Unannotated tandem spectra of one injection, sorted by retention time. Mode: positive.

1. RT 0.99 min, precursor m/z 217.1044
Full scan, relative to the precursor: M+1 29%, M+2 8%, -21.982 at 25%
* 217.104:100
* 55.963:20
* 77.024:18
* 101.013:17
* 177.985:17

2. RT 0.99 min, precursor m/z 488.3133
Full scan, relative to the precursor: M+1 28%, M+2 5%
* 102.128:100
* 135.559:29
* 106.047:28
* 67.666:28
* 126.696:28
* 79.895:25
* 55.420:24
* 54.875:22

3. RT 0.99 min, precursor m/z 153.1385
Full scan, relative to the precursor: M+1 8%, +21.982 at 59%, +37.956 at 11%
* 153.139:100
* 102.133:5

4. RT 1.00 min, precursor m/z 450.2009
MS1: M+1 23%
* 409.174:100
* 318.330:6
* 373.835:6
* 234.239:6
* 266.998:6
* 381.753:6
* 335.690:6
* 306.207:5
* 190.224:5

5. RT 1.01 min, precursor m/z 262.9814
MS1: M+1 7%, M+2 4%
* 119.019:100
* 161.066:92
* 104.993:88
* 179.076:65
* 137.030:64
* 101.009:14

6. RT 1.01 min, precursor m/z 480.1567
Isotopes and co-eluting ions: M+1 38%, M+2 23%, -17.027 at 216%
* 91.058:100
* 332.653:66
* 76.098:61
* 108.091:61

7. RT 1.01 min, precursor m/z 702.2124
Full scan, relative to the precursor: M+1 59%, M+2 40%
* 696.104:100
* 91.058:95
* 65.940:89
* 114.904:88
* 91.072:85
* 63.019:84
* 178.957:80

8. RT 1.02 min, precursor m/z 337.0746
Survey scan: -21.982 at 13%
* 337.075:100
* 128.953:5
* 201.794:5
* 69.009:5
* 80.916:5
* 192.976:5
* 70.986:4
* 70.025:4
* 67.030:4

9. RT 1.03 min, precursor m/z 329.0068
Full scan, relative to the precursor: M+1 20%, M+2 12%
* 104.993:100
* 247.004:16
* 126.973:3
* 78.437:3
* 71.172:3
* 112.796:3
* 56.711:3

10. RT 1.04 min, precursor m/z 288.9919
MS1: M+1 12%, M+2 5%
* 104.993:100
* 64.978:77
* 163.120:43
* 186.796:42
* 170.176:33

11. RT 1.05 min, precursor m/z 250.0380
* 229.002:100
* 247.012:75
* 102.724:63
* 193.404:57
* 56.067:54
* 67.234:52
* 56.348:47

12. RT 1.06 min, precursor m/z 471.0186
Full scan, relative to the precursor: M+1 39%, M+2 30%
* 104.993:100
* 247.004:63
* 417.656:55
* 264.186:52
* 137.823:51
* 234.297:48
* 433.690:47
* 70.103:39

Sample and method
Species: Homo sapiens
Acquired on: Thermo Scientific Q Exactive Orbitrap
Time: run-in end (before transplantation)
Material: cerebrospinal fluid
Clinical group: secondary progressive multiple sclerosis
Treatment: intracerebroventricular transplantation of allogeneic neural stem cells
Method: lipidomics positive mode
Sample: time group: REND
Data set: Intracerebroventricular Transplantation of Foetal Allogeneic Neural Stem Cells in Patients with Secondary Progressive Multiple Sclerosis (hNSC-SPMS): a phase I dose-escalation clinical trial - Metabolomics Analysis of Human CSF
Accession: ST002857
